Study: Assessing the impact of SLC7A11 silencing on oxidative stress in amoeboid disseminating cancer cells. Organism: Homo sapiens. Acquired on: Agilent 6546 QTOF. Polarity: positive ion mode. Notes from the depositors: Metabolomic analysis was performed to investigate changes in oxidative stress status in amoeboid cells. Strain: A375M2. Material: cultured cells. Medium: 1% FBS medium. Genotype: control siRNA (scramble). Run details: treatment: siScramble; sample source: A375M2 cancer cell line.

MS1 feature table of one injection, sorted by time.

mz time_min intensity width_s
303.154 17.70 5.2e3 49
449.146 17.71 2.6e4 5
391.330 17.71 2.0e4 7
426.356 17.71 1.6e4 5
253.067 17.71 5.3e3 5
318.314 17.73 2.2e4 5
330.335 17.73 1.3e4 6
367.171 17.73 1.1e4 5
268.090 17.73 1.0e4 6
427.168 17.73 9.6e3 8
496.388 17.73 5.0e3 5
281.294 17.75 2.2e4 5
355.280 17.75 9.8e3 46
355.301 17.75 6.7e3 8
325.286 17.75 5.9e3 7
415.120 17.75 5.5e3 5
357.189 17.76 1.3e4 17
371.145 17.76 1.0e4 12
280.298 17.76 7.3e3 6
329.194 17.76 6.4e3 14
179.069 17.76 5.8e3 8
406.242 17.76 5.5e3 18
317.171 17.78 1.0e4 7
326.170 17.78 5.1e3 6
149.059 17.80 2.1e4 6
121.064 17.80 2.1e4 6
227.126 17.80 1.6e4 7
387.356 17.80 1.4e4 13
314.283 17.80 9.9e3 7
270.314 17.80 8.2e3 6
397.253 17.80 6.2e3 21
357.346 17.80 6.1e3 9
139.075 17.80 5.0e3 8
307.223 17.81 1.1e4 10
179.142 17.81 7.4e3 8
286.309 17.81 6.0e3 7
385.292 17.81 5.2e3 13
249.108 17.83 2.1e4 6
299.100 17.83 1.5e4 6
451.192 17.83 1.3e4 6
421.217 17.83 8.4e3 7
413.283 17.83 5.9e3 45
265.142 17.83 5.2e3 12
312.324 17.83 5.0e3 5
296.294 17.83 4.9e3 10
357.165 17.85 8.3e3 8
423.197 17.86 2.1e4 6
534.253 17.86 1.9e4 6
411.231 17.86 8.8e3 26
288.252 17.88 1.1e4 7
310.200 17.88 8.5e3 7
496.388 17.88 7.7e3 5
311.254 17.88 6.5e3 29
679.456 17.88 5.9e3 25
221.116 17.88 5.5e3 66
347.145 17.88 5.2e3 10
682.353 17.90 1.2e4 5
660.371 17.90 9.0e3 5
265.178 17.90 9.0e3 9
341.350 17.90 6.4e3 9
407.166 17.91 2.3e4 6
285.202 17.91 1.3e4 9
417.280 17.91 6.7e3 7
371.275 17.93 7.7e3 11
457.182 17.93 5.2e3 4
383.279 17.93 5.2e3 13
255.121 17.95 2.0e4 16
332.330 17.95 1.6e4 5
358.330 17.95 1.2e4 6
363.140 17.95 1.1e4 6
241.176 17.95 8.5e3 9
329.228 17.96 9.8e3 9
373.254 17.96 8.4e3 6
565.231 17.96 4.9e3 5
607.262 17.98 5.4e3 8
583.269 18.00 8.2e3 7
311.324 18.01 6.3e3 14
609.332 18.01 5.3e3 5
507.218 18.03 2.6e4 9
337.233 18.03 2.4e4 10
273.108 18.03 5.8e3 10
381.144 18.05 6.4e3 13
435.356 18.05 5.8e3 4
457.152 18.06 1.8e4 7
671.256 18.06 8.0e3 8
493.165 18.06 6.6e3 5
352.125 18.06 4.9e3 6
493.245 18.06 4.9e3 5
397.139 18.08 9.2e3 7
349.197 18.08 6.7e3 17
435.169 18.08 6.2e3 5
300.289 18.10 1.6e4 10
322.271 18.10 7.5e3 9
496.293 18.10 5.3e3 52
539.244 18.11 2.1e4 7
344.315 18.11 1.5e4 6
385.341 18.11 7.2e3 5
534.288 18.11 5.0e3 7
914.519 18.13 1.6e4 6
249.181 18.13 1.5e4 6
935.447 18.13 1.2e4 6
897.491 18.13 7.9e3 5
279.098 18.13 7.4e3 5
425.286 18.13 6.7e3 17
431.339 18.13 5.7e3 4
381.260 18.15 2.1e4 11
367.129 18.15 1.4e4 6
268.298 18.15 1.1e4 6
465.207 18.16 1.5e4 6
520.270 18.16 1.1e4 9
113.059 18.16 1.1e4 19
431.225 18.16 6.0e3 14
225.111 18.18 1.4e4 6
516.303 18.18 9.5e3 7
875.445 18.18 6.9e3 5
548.272 18.18 6.1e3 5
526.291 18.18 5.5e3 5
451.171 18.20 2.0e4 6
341.195 18.20 1.9e4 6
395.204 18.20 1.1e4 6
367.367 18.20 1.0e4 6
494.322 18.20 8.8e3 7
171.101 18.20 8.6e3 6
365.113 18.20 8.3e3 9
430.241 18.20 6.2e3 6
475.364 18.22 8.1e3 7
580.338 18.22 6.3e3 5
209.153 18.22 5.6e3 12
303.155 18.23 1.3e4 13
490.262 18.23 9.2e3 6
337.253 18.25 5.0e3 48
383.123 18.27 1.2e4 6
105.033 18.27 6.0e3 13
247.072 18.27 5.2e3 5
358.148 18.27 5.2e3 20
248.236 18.27 5.1e3 5
340.356 18.28 1.6e4 9
579.269 18.28 1.3e4 5
381.129 18.28 1.2e4 6
359.146 18.28 7.4e3 5
225.073 18.28 5.4e3 4
400.340 18.30 1.9e4 5
491.222 18.30 1.1e4 6
546.261 18.30 7.0e3 6
453.370 18.30 6.9e3 6
303.062 18.30 6.8e3 9
427.387 18.30 6.5e3 10
329.004 18.30 6.1e3 34
430.387 18.32 1.8e4 12
523.213 18.32 1.1e4 7
327.006 18.32 1.0e4 40
422.261 18.32 9.5e3 7
524.272 18.32 9.4e3 6
149.059 18.32 8.1e3 7
502.290 18.33 8.5e3 5
358.330 18.33 8.3e3 5
818.355 18.33 7.6e3 6
307.260 18.33 6.3e3 56
686.434 18.33 6.3e3 28
241.176 18.33 6.1e3 6
349.140 18.33 5.8e3 5
314.171 18.33 5.4e3 21
343.149 18.33 5.0e3 7
525.284 18.33 4.9e3 79
323.157 18.35 2.6e4 6
337.161 18.35 2.1e4 15
167.070 18.35 1.7e4 7
839.284 18.35 1.5e4 7
446.237 18.35 1.1e4 9
483.197 18.35 8.1e3 15
484.373 18.35 6.5e3 4
459.132 18.35 6.4e3 5
285.168 18.35 6.1e3 12
355.084 18.35 5.0e3 4
569.380 18.37 8.6e3 12
414.356 18.37 5.7e3 5
430.272 18.37 5.0e3 4
599.235 18.38 1.7e4 6
360.337 18.38 1.3e4 5
745.228 18.38 1.1e4 5
285.093 18.38 7.5e3 6
457.181 18.38 5.8e3 5
369.260 18.38 4.9e3 35
267.267 18.40 1.4e4 61
270.315 18.40 1.2e4 9
307.187 18.40 1.1e4 15
321.165 18.40 8.2e3 7
533.364 18.40 6.4e3 13
793.238 18.42 2.5e4 6
322.345 18.42 2.0e4 16
701.267 18.42 1.5e4 6
205.158 18.42 1.3e4 10
221.116 18.42 9.0e3 19
383.275 18.42 6.8e3 76
233.189 18.42 5.9e3 5
316.223 18.42 5.7e3 8
321.202 18.42 5.7e3 19
347.218 18.42 5.1e3 19
551.244 18.43 1.5e4 6
286.309 18.43 9.7e3 8
